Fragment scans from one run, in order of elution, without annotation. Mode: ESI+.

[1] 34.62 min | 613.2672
239.146	42
327.218	10
339.934	16
557.295	19
594.636	5
596.104	100

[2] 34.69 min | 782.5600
184.006	100
184.965	18
185.994	5
641.516	12
723.500	7
764.514	6

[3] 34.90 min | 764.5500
183.994	92
184.926	6
577.518	4
578.513	5
579.533	37
605.564	6
621.589	5
622.568	6
623.522	100
627.564	5
705.506	4
746.535	13
764.545	31

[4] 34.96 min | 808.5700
183.977	100
184.941	17
185.964	5
537.364	5
621.405	5
623.564	5
649.412	19
650.407	19
667.490	6
678.481	7
749.534	5
762.638	5
790.508	13

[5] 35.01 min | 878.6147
536.456	23
554.471	8
577.532	13
578.530	5
579.519	13
605.542	13
695.550	5
698.644	4
819.517	23
860.591	100
861.552	10

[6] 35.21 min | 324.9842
149.137	8
151.064	8
177.174	6
213.158	11
215.217	7
229.129	8
251.255	14
255.230	11
265.219	7
267.270	7
269.130	100
281.195	12
283.268	37
289.321	8
290.291	10
297.274	11
306.320	15
307.236	86

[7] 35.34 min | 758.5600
184.010	100
184.989	23
186.023	10

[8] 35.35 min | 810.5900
183.998	100
482.346	33
490.335	5
625.519	38
630.649	14
648.634	7
669.525	11
751.542	8
792.583	24
793.650	5

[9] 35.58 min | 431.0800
340.994	16
342.006	15
343.005	100
360.988	4

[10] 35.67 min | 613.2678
239.172	37
327.247	11
339.946	15
501.299	5
556.441	4
557.352	68
594.741	5
596.135	100

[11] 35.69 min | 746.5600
184.009	100
185.003	22
186.000	10
359.231	5
386.204	6
388.216	19
605.593	7
728.516	8

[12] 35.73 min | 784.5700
184.001	100
184.997	19
186.000	9
599.575	5
643.531	12
725.508	4
766.555	10

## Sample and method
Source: Homo sapiens
Instrument: LTQ Orbitrap Velos
Preparation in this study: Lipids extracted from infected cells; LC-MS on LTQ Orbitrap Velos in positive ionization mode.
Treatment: icSARS-CoV delta ORF6 mutant infection
Method: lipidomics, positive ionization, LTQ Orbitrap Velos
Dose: MOI 5
Material: cells
Time: 72 h post-infection
Strain: 2B4
Title: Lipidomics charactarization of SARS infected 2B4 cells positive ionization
